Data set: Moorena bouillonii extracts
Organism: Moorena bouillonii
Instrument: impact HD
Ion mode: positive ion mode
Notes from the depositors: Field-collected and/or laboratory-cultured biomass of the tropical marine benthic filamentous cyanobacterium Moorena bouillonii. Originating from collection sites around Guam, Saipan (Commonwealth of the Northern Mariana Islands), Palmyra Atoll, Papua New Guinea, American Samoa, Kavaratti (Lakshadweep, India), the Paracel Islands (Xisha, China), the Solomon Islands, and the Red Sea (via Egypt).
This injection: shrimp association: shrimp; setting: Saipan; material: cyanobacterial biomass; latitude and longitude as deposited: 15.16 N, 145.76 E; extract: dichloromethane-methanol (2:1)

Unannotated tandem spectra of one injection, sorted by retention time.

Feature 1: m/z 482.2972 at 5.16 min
picco 364.313: 100; picco 365.317: 25; picco 366.320: 3; picco 400.291: 45; picco 401.295: 12; picco 402.290: 15; picco 403.293: 3; picco 446.319: 14; picco 447.322: 4; picco 482.297: 2

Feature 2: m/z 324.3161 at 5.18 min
picco 83.054: 6; picco 88.081: 18; picco 114.064: 6; picco 121.075: 5; picco 135.092: 6; picco 142.099: 8; picco 156.116: 25; picco 170.133: 21; picco 184.150: 21; picco 198.167: 11; picco 212.184: 7; picco 251.101: 5; picco 254.234: 8; picco 324.316: 100

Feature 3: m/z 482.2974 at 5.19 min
picco 364.313: 100; picco 365.316: 25; picco 366.320: 3; picco 400.291: 39; picco 401.295: 11; picco 402.289: 13; picco 403.292: 2; picco 446.319: 13; picco 447.323: 4; picco 482.297: 2

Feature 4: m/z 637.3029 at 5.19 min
picco 531.237: 14; picco 532.241: 5; picco 533.251: 5; picco 550.255: 3; picco 551.264: 100; picco 552.267: 38; picco 553.271: 7; picco 559.233: 8; picco 560.236: 3; picco 577.244: 3; picco 595.254: 6; picco 619.292: 12; picco 620.295: 6; picco 637.302: 61

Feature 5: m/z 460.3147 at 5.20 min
picco 102.062: 5; picco 144.078: 4; picco 162.090: 13; picco 364.313: 100; picco 365.317: 26; picco 392.309: 39; picco 393.313: 11; picco 400.291: 50; picco 401.295: 14; picco 402.289: 18; picco 428.287: 19; picco 429.291: 6; picco 430.285: 7; picco 460.315: 5

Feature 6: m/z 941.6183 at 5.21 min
picco 364.313: 22; picco 365.316: 5; picco 400.292: 14; picco 401.295: 3; picco 402.290: 4; picco 446.319: 100; picco 447.323: 26; picco 448.326: 3; picco 482.297: 56; picco 483.301: 15; picco 484.295: 16; picco 485.298: 3

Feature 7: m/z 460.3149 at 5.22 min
picco 102.062: 6; picco 144.078: 4; picco 162.091: 12; picco 364.314: 100; picco 365.317: 25; picco 392.310: 40; picco 393.313: 10; picco 400.291: 40; picco 401.295: 11; picco 402.290: 14; picco 428.288: 16; picco 429.291: 5; picco 430.286: 6; picco 460.314: 3

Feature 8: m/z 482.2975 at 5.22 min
picco 364.313: 100; picco 365.316: 25; picco 366.320: 3; picco 400.291: 33; picco 401.295: 9; picco 402.289: 11; picco 403.293: 2; picco 446.319: 14; picco 447.323: 4; picco 482.296: 2

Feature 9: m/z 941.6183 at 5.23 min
picco 364.314: 22; picco 365.317: 5; picco 400.292: 9; picco 401.295: 2; picco 402.290: 3; picco 446.320: 100; picco 447.323: 26; picco 448.326: 3; picco 482.297: 44; picco 483.301: 11; picco 484.295: 13; picco 485.298: 3

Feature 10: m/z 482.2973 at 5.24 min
picco 364.313: 100; picco 365.316: 25; picco 366.320: 3; picco 400.291: 20; picco 401.295: 6; picco 402.289: 7; picco 403.292: 1; picco 446.319: 14; picco 447.323: 4; picco 482.297: 1

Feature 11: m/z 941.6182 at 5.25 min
picco 364.313: 22; picco 365.316: 5; picco 400.291: 7; picco 401.295: 2; picco 402.290: 2; picco 446.320: 100; picco 447.323: 26; picco 448.326: 3; picco 482.297: 38; picco 483.301: 10; picco 484.295: 11; picco 485.298: 2

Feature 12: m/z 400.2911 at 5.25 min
picco 98.029: 1; picco 102.062: 1; picco 144.078: 1; picco 362.242: 3; picco 364.313: 100; picco 365.316: 23; picco 366.319: 3; picco 398.220: 2; picco 400.291: 27

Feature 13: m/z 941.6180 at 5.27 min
picco 364.314: 22; picco 365.317: 5; picco 400.292: 6; picco 401.295: 1; picco 402.290: 2; picco 446.320: 100; picco 447.323: 26; picco 448.326: 3; picco 482.297: 35; picco 483.301: 9; picco 484.295: 10; picco 485.299: 2

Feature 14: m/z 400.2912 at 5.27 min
picco 362.243: 4; picco 363.248: 1; picco 364.313: 100; picco 365.317: 21; picco 366.321: 3; picco 398.222: 2; picco 400.291: 18

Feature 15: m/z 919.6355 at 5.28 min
picco 162.091: 12; picco 364.313: 31; picco 365.316: 8; picco 392.310: 12; picco 400.291: 100; picco 401.295: 25; picco 402.289: 29; picco 424.336: 14; picco 428.287: 38; picco 429.291: 9; picco 430.286: 11; picco 460.315: 59; picco 461.318: 16; picco 462.312: 18

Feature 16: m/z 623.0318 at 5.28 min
picco 331.945: 9; picco 393.964: 16; picco 413.971: 10; picco 415.967: 11; picco 455.983: 14; picco 475.989: 15; picco 477.985: 30; picco 535.270: 8; picco 540.004: 74; picco 541.006: 10; picco 545.253: 6; picco 558.016: 25; picco 605.276: 6; picco 623.032: 100

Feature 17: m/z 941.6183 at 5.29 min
picco 364.313: 25; picco 365.316: 6; picco 400.291: 2; picco 446.320: 100; picco 447.323: 28; picco 448.326: 3; picco 482.297: 26; picco 483.300: 7; picco 484.295: 8; picco 485.298: 2

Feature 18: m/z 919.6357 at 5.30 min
picco 162.090: 13; picco 364.313: 35; picco 365.316: 8; picco 392.310: 14; picco 400.291: 100; picco 401.294: 26; picco 402.289: 31; picco 424.336: 16; picco 428.287: 38; picco 429.291: 9; picco 430.285: 11; picco 460.315: 58; picco 461.318: 15; picco 462.313: 17

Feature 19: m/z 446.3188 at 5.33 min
picco 73.013: 4; picco 116.043: 8; picco 148.073: 13; picco 149.022: 8; picco 167.033: 7; picco 225.026: 7; picco 341.007: 5; picco 359.019: 13; picco 360.022: 3; picco 364.313: 100; picco 365.317: 20; picco 378.293: 11; picco 414.272: 3; picco 446.318: 5

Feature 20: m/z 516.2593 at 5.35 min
picco 362.297: 4; picco 398.276: 70; picco 399.279: 17; picco 400.273: 17; picco 401.277: 3; picco 434.253: 100; picco 435.257: 25; picco 436.251: 62; picco 437.255: 9; picco 438.250: 4; picco 480.280: 10; picco 481.284: 3; picco 482.279: 3; picco 516.258: 9

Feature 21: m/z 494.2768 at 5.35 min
picco 162.091: 23; picco 237.064: 12; picco 359.018: 9; picco 398.275: 73; picco 399.279: 17; picco 400.273: 20; picco 426.272: 25; picco 434.253: 100; picco 435.257: 26; picco 436.251: 70; picco 437.255: 10; picco 462.249: 45; picco 463.251: 11; picco 464.247: 28

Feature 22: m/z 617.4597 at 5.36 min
picco 331.943: 3; picco 351.952: 3; picco 393.964: 7; picco 413.971: 5; picco 415.965: 4; picco 455.985: 7; picco 475.989: 8; picco 477.986: 14; picco 535.269: 15; picco 536.270: 3; picco 540.004: 34; picco 545.255: 4; picco 558.016: 10; picco 617.460: 100

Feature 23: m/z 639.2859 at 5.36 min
picco 503.243: 22; picco 504.249: 10; picco 551.263: 27; picco 552.267: 22; picco 553.280: 67; picco 554.284: 26; picco 579.263: 12; picco 595.327: 100; picco 596.331: 48; picco 597.332: 8; picco 621.308: 16; picco 625.222: 8; picco 636.286: 8; picco 637.301: 19

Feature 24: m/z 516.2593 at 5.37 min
picco 362.297: 6; picco 398.276: 85; picco 399.279: 21; picco 400.274: 23; picco 401.278: 3; picco 434.253: 100; picco 435.257: 25; picco 436.251: 62; picco 437.254: 11; picco 438.249: 4; picco 480.281: 14; picco 481.284: 3; picco 482.280: 4; picco 516.259: 9

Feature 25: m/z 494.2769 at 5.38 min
picco 102.062: 11; picco 162.091: 28; picco 398.275: 99; picco 399.280: 23; picco 400.273: 26; picco 426.272: 35; picco 428.269: 10; picco 434.253: 100; picco 435.256: 27; picco 436.251: 67; picco 437.254: 9; picco 462.249: 43; picco 463.252: 10; picco 464.248: 25

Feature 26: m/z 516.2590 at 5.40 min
picco 362.297: 14; picco 363.301: 3; picco 398.275: 100; picco 399.279: 25; picco 400.273: 29; picco 401.277: 5; picco 434.253: 33; picco 435.256: 8; picco 436.251: 19; picco 437.254: 3; picco 444.303: 3; picco 480.280: 17; picco 481.284: 4; picco 482.281: 5

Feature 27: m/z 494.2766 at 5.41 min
picco 102.062: 4; picco 162.090: 12; picco 362.297: 10; picco 390.292: 4; picco 398.275: 100; picco 399.279: 24; picco 400.273: 29; picco 401.277: 4; picco 426.271: 36; picco 427.275: 12; picco 428.270: 10; picco 434.254: 7; picco 436.252: 6; picco 458.300: 6

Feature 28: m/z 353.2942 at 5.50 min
picco 97.071: 5; picco 105.040: 3; picco 282.304: 5; picco 310.306: 3; picco 353.294: 100

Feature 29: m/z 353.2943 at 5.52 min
picco 95.055: 2; picco 149.110: 2; picco 310.302: 2; picco 353.295: 100

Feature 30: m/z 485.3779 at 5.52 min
picco 164.084: 3; picco 179.050: 7; picco 364.313: 82; picco 365.316: 33; picco 366.326: 10; picco 367.329: 3; picco 400.291: 11; picco 401.294: 3; picco 402.288: 5; picco 446.318: 13; picco 447.319: 6; picco 448.328: 3; picco 483.317: 10; picco 485.378: 100

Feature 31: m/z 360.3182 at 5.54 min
picco 79.022: 2; picco 95.056: 1; picco 103.025: 3; picco 105.041: 100; picco 106.045: 7; picco 109.074: 1; picco 122.070: 18; picco 123.072: 1; picco 256.249: 6; picco 360.318: 31

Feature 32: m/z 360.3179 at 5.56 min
picco 79.021: 2; picco 95.055: 2; picco 103.026: 3; picco 105.041: 100; picco 106.045: 10; picco 109.073: 1; picco 122.070: 17; picco 123.074: 2; picco 256.249: 7; picco 257.252: 1; picco 360.318: 27

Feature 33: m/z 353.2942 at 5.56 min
picco 139.051: 4; picco 181.063: 4; picco 351.165: 4; picco 351.207: 4; picco 353.294: 100

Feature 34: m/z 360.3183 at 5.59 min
picco 79.022: 2; picco 103.025: 3; picco 105.041: 100; picco 106.045: 9; picco 122.070: 16; picco 123.073: 2; picco 256.249: 5; picco 360.318: 28

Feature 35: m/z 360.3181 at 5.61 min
picco 79.022: 2; picco 95.055: 1; picco 103.025: 3; picco 105.041: 100; picco 106.045: 9; picco 122.070: 16; picco 123.074: 2; picco 256.249: 5; picco 257.254: 1; picco 360.318: 24

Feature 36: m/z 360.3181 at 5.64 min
picco 79.021: 1; picco 95.055: 2; picco 103.025: 2; picco 105.041: 100; picco 106.045: 7; picco 122.070: 15; picco 123.073: 2; picco 256.250: 4; picco 360.317: 22

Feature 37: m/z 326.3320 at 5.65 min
picco 88.044: 2; picco 102.062: 2; picco 116.080: 1; picco 144.115: 1; picco 158.132: 1; picco 172.149: 1; picco 186.166: 1; picco 236.080: 1; picco 251.104: 2; picco 256.249: 43; picco 257.253: 8; picco 258.255: 1; picco 284.279: 1; picco 326.332: 100

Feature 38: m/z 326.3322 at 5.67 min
picco 74.027: 1; picco 88.044: 2; picco 88.081: 1; picco 102.062: 2; picco 116.078: 1; picco 130.099: 1; picco 144.115: 1; picco 158.132: 2; picco 172.148: 1; picco 251.105: 1; picco 256.250: 42; picco 257.253: 7; picco 284.283: 1; picco 326.332: 100

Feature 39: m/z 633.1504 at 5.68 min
picco 223.047: 9; picco 224.047: 4; picco 225.028: 4; picco 284.997: 4; picco 286.995: 5; picco 299.051: 5; picco 300.052: 4; picco 301.048: 5; picco 355.061: 7; picco 356.062: 7; picco 357.060: 13; picco 358.060: 5; picco 559.272: 4; picco 633.150: 100

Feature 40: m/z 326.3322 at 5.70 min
picco 88.044: 2; picco 88.081: 1; picco 102.062: 2; picco 116.080: 1; picco 144.115: 1; picco 158.132: 2; picco 172.149: 1; picco 186.166: 1; picco 256.250: 42; picco 257.253: 8; picco 258.258: 1; picco 284.281: 1; picco 326.332: 100

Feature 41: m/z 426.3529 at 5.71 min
picco 102.062: 5; picco 107.057: 2; picco 109.073: 2; picco 121.075: 2; picco 135.092: 2; picco 144.079: 4; picco 162.091: 8; picco 352.313: 3; picco 366.329: 100; picco 367.332: 29; picco 368.335: 3; picco 394.325: 37; picco 395.328: 11; picco 426.353: 3

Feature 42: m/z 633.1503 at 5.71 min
picco 223.047: 7; picco 225.043: 5; picco 284.999: 4; picco 286.995: 5; picco 299.051: 5; picco 300.051: 3; picco 301.049: 5; picco 355.062: 7; picco 356.062: 7; picco 357.060: 12; picco 358.060: 5; picco 361.019: 3; picco 373.093: 2; picco 633.150: 100

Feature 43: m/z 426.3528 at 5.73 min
picco 102.062: 4; picco 109.073: 2; picco 121.075: 1; picco 130.061: 1; picco 144.078: 3; picco 162.091: 9; picco 352.312: 3; picco 366.329: 100; picco 367.332: 26; picco 368.335: 3; picco 394.325: 36; picco 395.328: 10; picco 396.331: 2; picco 426.352: 4

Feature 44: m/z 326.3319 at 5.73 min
picco 71.051: 1; picco 88.045: 3; picco 88.081: 1; picco 102.062: 3; picco 116.080: 1; picco 144.114: 1; picco 158.131: 2; picco 172.149: 1; picco 256.250: 45; picco 257.253: 8; picco 258.256: 1; picco 284.283: 1; picco 326.332: 100

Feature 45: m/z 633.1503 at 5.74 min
picco 223.047: 6; picco 224.048: 3; picco 225.043: 5; picco 284.998: 4; picco 286.995: 4; picco 299.050: 5; picco 300.051: 3; picco 301.049: 5; picco 355.061: 7; picco 356.062: 6; picco 357.060: 14; picco 358.060: 4; picco 361.019: 3; picco 633.150: 100

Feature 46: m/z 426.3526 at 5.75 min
picco 102.063: 5; picco 109.073: 1; picco 121.075: 2; picco 130.061: 1; picco 144.078: 3; picco 162.091: 9; picco 352.312: 4; picco 366.329: 100; picco 367.332: 29; picco 368.336: 4; picco 394.325: 38; picco 395.328: 10; picco 396.332: 2; picco 426.353: 4

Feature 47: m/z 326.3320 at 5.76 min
picco 88.045: 3; picco 88.082: 1; picco 102.062: 3; picco 116.080: 1; picco 130.097: 1; picco 144.115: 1; picco 158.131: 2; picco 172.149: 1; picco 256.250: 49; picco 257.253: 9; picco 258.257: 1; picco 284.281: 1; picco 326.332: 100

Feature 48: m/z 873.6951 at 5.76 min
picco 366.329: 46; picco 367.333: 11; picco 368.335: 2; picco 448.335: 100; picco 449.339: 28; picco 450.341: 4

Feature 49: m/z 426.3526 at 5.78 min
picco 102.062: 5; picco 130.061: 1; picco 135.092: 2; picco 144.078: 4; picco 156.079: 1; picco 162.091: 9; picco 352.313: 4; picco 366.329: 100; picco 367.332: 27; picco 368.335: 3; picco 394.325: 37; picco 395.328: 10; picco 396.331: 1; picco 426.353: 3

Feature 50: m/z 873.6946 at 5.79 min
picco 366.329: 50; picco 367.332: 12; picco 368.335: 2; picco 448.335: 100; picco 449.339: 28; picco 450.342: 4

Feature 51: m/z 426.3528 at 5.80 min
picco 102.062: 5; picco 109.073: 3; picco 121.075: 3; picco 135.092: 3; picco 144.078: 4; picco 149.109: 2; picco 162.090: 9; picco 352.313: 4; picco 366.329: 100; picco 367.332: 28; picco 368.337: 4; picco 394.325: 38; picco 395.328: 10; picco 426.353: 3

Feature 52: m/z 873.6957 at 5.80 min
picco 366.329: 60; picco 367.333: 17; picco 368.332: 1; picco 439.354: 3; picco 448.335: 100; picco 449.339: 28; picco 450.343: 4

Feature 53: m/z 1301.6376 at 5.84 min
picco 573.285: 6; picco 574.289: 2; picco 633.308: 54; picco 634.311: 22; picco 635.313: 5; picco 651.319: 100; picco 652.321: 45; picco 653.324: 10; picco 654.329: 1; picco 673.300: 1

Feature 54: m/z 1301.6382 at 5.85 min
picco 573.286: 6; picco 574.289: 2; picco 633.308: 52; picco 634.312: 22; picco 635.314: 5; picco 651.319: 100; picco 652.322: 44; picco 653.325: 10; picco 654.328: 1

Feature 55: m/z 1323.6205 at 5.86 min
picco 673.301: 100; picco 674.305: 42; picco 675.307: 10; picco 676.311: 2

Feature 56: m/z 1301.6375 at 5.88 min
picco 573.286: 5; picco 574.290: 2; picco 633.308: 43; picco 634.311: 18; picco 635.315: 4; picco 651.319: 100; picco 652.322: 44; picco 653.325: 10; picco 654.327: 1

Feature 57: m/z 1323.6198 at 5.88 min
picco 673.301: 100; picco 674.305: 44; picco 675.307: 10; picco 676.309: 1

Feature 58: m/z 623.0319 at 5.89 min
picco 289.931: 4; picco 331.945: 9; picco 351.951: 6; picco 393.963: 14; picco 413.971: 10; picco 415.967: 10; picco 455.983: 13; picco 457.979: 4; picco 475.990: 16; picco 477.985: 27; picco 540.004: 72; picco 541.007: 8; picco 558.016: 23; picco 623.032: 100

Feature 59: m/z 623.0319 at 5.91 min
picco 289.931: 6; picco 331.944: 9; picco 351.949: 7; picco 393.964: 19; picco 413.971: 12; picco 415.967: 12; picco 455.983: 15; picco 457.979: 5; picco 475.989: 18; picco 477.985: 32; picco 540.004: 83; picco 541.007: 9; picco 558.016: 28; picco 623.032: 100

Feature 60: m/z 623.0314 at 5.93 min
picco 289.933: 5; picco 331.943: 9; picco 351.951: 6; picco 393.964: 16; picco 413.970: 10; picco 415.966: 11; picco 455.984: 15; picco 457.979: 5; picco 475.990: 16; picco 477.986: 29; picco 540.004: 82; picco 541.007: 8; picco 558.015: 26; picco 623.032: 100

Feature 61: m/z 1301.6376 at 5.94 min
picco 573.287: 2; picco 609.270: 1; picco 633.307: 9; picco 634.309: 4; picco 635.313: 1; picco 651.319: 100; picco 652.322: 44; picco 653.324: 11; picco 654.328: 1; picco 673.300: 4; picco 674.304: 2

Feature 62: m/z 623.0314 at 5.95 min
picco 289.931: 4; picco 331.944: 8; picco 351.951: 6; picco 393.964: 15; picco 413.970: 10; picco 415.966: 11; picco 455.983: 14; picco 457.979: 5; picco 475.990: 16; picco 477.986: 28; picco 540.004: 75; picco 541.007: 9; picco 558.015: 24; picco 623.031: 100

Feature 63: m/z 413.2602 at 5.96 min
picco 131.061: 5; picco 147.093: 6; picco 159.094: 17; picco 161.110: 6; picco 170.984: 8; picco 173.113: 5; picco 188.996: 27; picco 213.145: 4; picco 301.129: 62; picco 302.133: 12; picco 303.134: 4; picco 324.350: 6; picco 411.335: 4; picco 413.260: 100

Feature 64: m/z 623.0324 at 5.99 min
picco 289.931: 4; picco 331.945: 8; picco 351.951: 6; picco 393.964: 18; picco 413.971: 10; picco 415.966: 9; picco 455.983: 14; picco 457.979: 4; picco 475.990: 16; picco 477.986: 26; picco 540.004: 76; picco 541.007: 9; picco 558.015: 23; picco 623.031: 100

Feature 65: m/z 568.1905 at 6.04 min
picco 149.021: 15; picco 167.034: 12; picco 223.047: 37; picco 225.027: 22; picco 237.064: 100; picco 238.065: 24; picco 281.038: 24; picco 284.998: 26; picco 299.050: 86; picco 300.051: 23; picco 355.061: 61; picco 356.061: 21; picco 357.059: 13; picco 359.019: 13

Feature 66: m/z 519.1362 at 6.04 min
picco 147.042: 13; picco 149.022: 31; picco 167.034: 35; picco 225.027: 10; picco 239.079: 11; picco 281.038: 30; picco 283.018: 10; picco 299.050: 100; picco 300.051: 25; picco 301.048: 16; picco 326.956: 9; picco 344.967: 22; picco 359.019: 11; picco 415.029: 8

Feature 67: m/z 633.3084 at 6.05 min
picco 165.107: 2; picco 487.243: 2; picco 531.238: 6; picco 532.243: 4; picco 533.256: 4; picco 534.253: 2; picco 549.287: 3; picco 573.286: 3; picco 575.299: 4; picco 591.260: 60; picco 592.263: 26; picco 593.272: 16; picco 594.278: 4; picco 633.307: 100

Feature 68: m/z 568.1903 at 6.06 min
picco 149.022: 11; picco 167.034: 14; picco 223.048: 40; picco 225.027: 28; picco 237.064: 100; picco 238.065: 27; picco 281.039: 27; picco 284.998: 28; picco 299.051: 84; picco 300.051: 24; picco 301.048: 12; picco 355.061: 61; picco 356.061: 20; picco 357.059: 12

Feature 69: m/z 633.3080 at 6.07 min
picco 165.107: 2; picco 531.236: 8; picco 532.244: 6; picco 533.252: 12; picco 534.257: 4; picco 549.286: 3; picco 573.288: 4; picco 575.301: 15; picco 576.303: 5; picco 591.260: 66; picco 592.264: 28; picco 593.275: 40; picco 594.278: 13; picco 633.307: 100

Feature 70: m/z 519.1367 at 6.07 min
picco 147.042: 14; picco 149.021: 45; picco 167.034: 28; picco 223.047: 11; picco 239.080: 11; picco 281.037: 33; picco 299.051: 100; picco 300.050: 24; picco 301.051: 16; picco 344.969: 29; picco 415.030: 12; picco 516.474: 25; picco 517.383: 12; picco 517.477: 15

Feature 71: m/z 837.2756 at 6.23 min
picco 574.292: 4; picco 589.280: 4; picco 717.195: 7; picco 718.198: 4; picco 759.243: 52; picco 760.246: 25; picco 761.251: 6; picco 777.220: 5; picco 787.235: 9; picco 788.242: 4; picco 819.264: 100; picco 820.268: 50; picco 821.270: 12; picco 837.276: 48

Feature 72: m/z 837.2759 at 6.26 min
picco 645.173: 3; picco 717.195: 7; picco 745.191: 3; picco 759.243: 49; picco 760.247: 21; picco 761.252: 5; picco 777.219: 6; picco 787.236: 9; picco 788.240: 3; picco 795.232: 4; picco 819.265: 100; picco 820.267: 46; picco 821.271: 11; picco 837.275: 53

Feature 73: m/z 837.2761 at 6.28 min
picco 589.279: 4; picco 659.187: 4; picco 717.195: 8; picco 759.243: 53; picco 760.246: 24; picco 761.248: 5; picco 777.219: 8; picco 787.236: 9; picco 788.239: 4; picco 795.228: 6; picco 819.264: 100; picco 820.267: 45; picco 821.272: 11; picco 837.276: 80

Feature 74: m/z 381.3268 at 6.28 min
picco 93.040: 2; picco 95.055: 5; picco 121.038: 3; picco 161.109: 3; picco 214.117: 3; picco 253.145: 6; picco 268.167: 17; picco 269.175: 5; picco 378.368: 6; picco 379.295: 4; picco 379.370: 13; picco 381.326: 100

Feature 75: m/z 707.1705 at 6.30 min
picco 223.048: 6; picco 225.028: 4; picco 284.996: 4; picco 299.051: 7; picco 300.051: 4; picco 301.048: 5; picco 355.061: 8; picco 356.061: 8; picco 357.060: 13; picco 358.059: 4; picco 359.019: 4; picco 361.018: 6; picco 431.081: 4; picco 707.171: 100

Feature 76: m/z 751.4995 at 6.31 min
picco 145.026: 1; picco 185.022: 1; picco 237.204: 2; picco 243.068: 1; picco 279.180: 1; picco 311.250: 3; picco 312.250: 2; picco 473.308: 2; picco 495.290: 62; picco 496.294: 19; picco 497.294: 4; picco 748.464: 1; picco 749.451: 1; picco 751.499: 100

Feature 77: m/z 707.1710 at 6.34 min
picco 223.047: 9; picco 284.996: 5; picco 299.054: 7; picco 300.049: 4; picco 301.049: 7; picco 355.061: 12; picco 356.061: 8; picco 357.059: 14; picco 360.021: 5; picco 361.017: 6; picco 431.081: 5; picco 704.316: 15; picco 705.317: 5; picco 707.171: 100

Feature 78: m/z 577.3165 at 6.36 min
picco 435.249: 2; picco 447.214: 2; picco 461.229: 1; picco 507.273: 6; picco 508.277: 2; picco 517.259: 1; picco 533.252: 2; picco 534.259: 3; picco 535.268: 59; picco 536.272: 23; picco 537.275: 4; picco 549.320: 3; picco 575.300: 3; picco 577.316: 100

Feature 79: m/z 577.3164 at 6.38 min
picco 435.249: 2; picco 447.214: 2; picco 461.230: 2; picco 506.229: 1; picco 507.273: 6; picco 508.277: 2; picco 517.257: 1; picco 534.260: 2; picco 535.268: 61; picco 536.272: 23; picco 537.275: 4; picco 549.322: 3; picco 550.326: 1; picco 577.316: 100

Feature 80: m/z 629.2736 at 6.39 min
picco 355.060: 2; picco 499.245: 7; picco 500.247: 2; picco 514.193: 3; picco 515.241: 3; picco 532.205: 4; picco 543.235: 6; picco 544.238: 2; picco 559.232: 2; picco 587.226: 37; picco 588.229: 13; picco 589.235: 3; picco 605.240: 4; picco 629.273: 100

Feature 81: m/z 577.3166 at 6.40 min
picco 435.249: 2; picco 447.214: 2; picco 461.230: 2; picco 462.235: 1; picco 506.228: 1; picco 507.273: 7; picco 508.276: 2; picco 517.258: 1; picco 534.261: 2; picco 535.269: 64; picco 536.272: 24; picco 537.275: 5; picco 549.321: 2; picco 577.316: 100

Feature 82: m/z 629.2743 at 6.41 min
picco 355.062: 3; picco 499.244: 7; picco 500.245: 3; picco 514.200: 3; picco 515.241: 3; picco 532.206: 3; picco 533.209: 2; picco 543.236: 6; picco 587.226: 36; picco 588.229: 15; picco 589.225: 2; picco 605.231: 3; picco 606.242: 2; picco 629.273: 100

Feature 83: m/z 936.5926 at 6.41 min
picco 164.085: 78; picco 165.088: 9; picco 264.109: 44; picco 265.114: 6; picco 500.335: 36; picco 501.338: 13; picco 528.330: 66; picco 529.332: 24; picco 655.432: 100; picco 656.436: 41; picco 657.440: 7; picco 782.534: 68; picco 783.537: 38; picco 784.542: 9

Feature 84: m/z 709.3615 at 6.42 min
picco 535.302: 7; picco 579.299: 13; picco 580.302: 22; picco 581.308: 8; picco 589.281: 8; picco 594.319: 13; picco 607.290: 10; picco 622.351: 100; picco 623.355: 37; picco 624.353: 10; picco 649.305: 23; picco 650.311: 10; picco 667.317: 10; picco 709.361: 86

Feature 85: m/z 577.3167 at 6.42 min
picco 435.249: 4; picco 447.214: 3; picco 461.230: 2; picco 462.235: 2; picco 506.228: 2; picco 507.273: 9; picco 508.277: 3; picco 517.258: 2; picco 534.261: 3; picco 535.269: 79; picco 536.272: 29; picco 537.275: 6; picco 549.322: 3; picco 577.317: 100

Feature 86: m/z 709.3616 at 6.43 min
picco 579.294: 15; picco 580.302: 28; picco 581.305: 9; picco 589.279: 8; picco 594.320: 11; picco 607.288: 9; picco 621.342: 7; picco 622.352: 100; picco 623.353: 39; picco 624.360: 9; picco 649.305: 25; picco 650.305: 9; picco 667.315: 11; picco 709.362: 86

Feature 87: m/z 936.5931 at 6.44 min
picco 164.086: 84; picco 165.089: 8; picco 264.110: 47; picco 265.114: 7; picco 500.335: 36; picco 501.337: 12; picco 528.330: 72; picco 529.333: 23; picco 655.432: 100; picco 656.436: 41; picco 657.440: 9; picco 782.535: 67; picco 783.538: 37; picco 784.541: 8

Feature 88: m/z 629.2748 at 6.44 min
picco 165.107: 4; picco 355.059: 5; picco 499.245: 8; picco 500.247: 4; picco 514.192: 4; picco 515.238: 3; picco 532.207: 4; picco 543.236: 7; picco 544.243: 5; picco 587.225: 43; picco 588.229: 17; picco 589.230: 5; picco 605.237: 3; picco 629.273: 100

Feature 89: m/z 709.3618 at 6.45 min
picco 535.302: 5; picco 579.297: 14; picco 580.302: 25; picco 581.307: 8; picco 589.279: 7; picco 607.290: 11; picco 621.343: 6; picco 622.351: 100; picco 623.355: 40; picco 624.356: 9; picco 649.304: 22; picco 650.305: 10; picco 667.316: 9; picco 709.361: 78

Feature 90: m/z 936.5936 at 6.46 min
picco 164.085: 97; picco 165.089: 10; picco 264.110: 46; picco 265.114: 8; picco 500.336: 36; picco 501.336: 13; picco 528.330: 74; picco 529.333: 25; picco 655.431: 100; picco 656.435: 43; picco 657.437: 9; picco 782.535: 66; picco 783.538: 36; picco 784.539: 10

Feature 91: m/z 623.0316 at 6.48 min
picco 289.931: 7; picco 331.945: 11; picco 351.951: 7; picco 393.964: 18; picco 413.971: 12; picco 415.967: 13; picco 455.983: 18; picco 457.978: 6; picco 475.990: 19; picco 477.986: 32; picco 540.004: 87; picco 541.008: 10; picco 558.016: 29; picco 623.032: 100
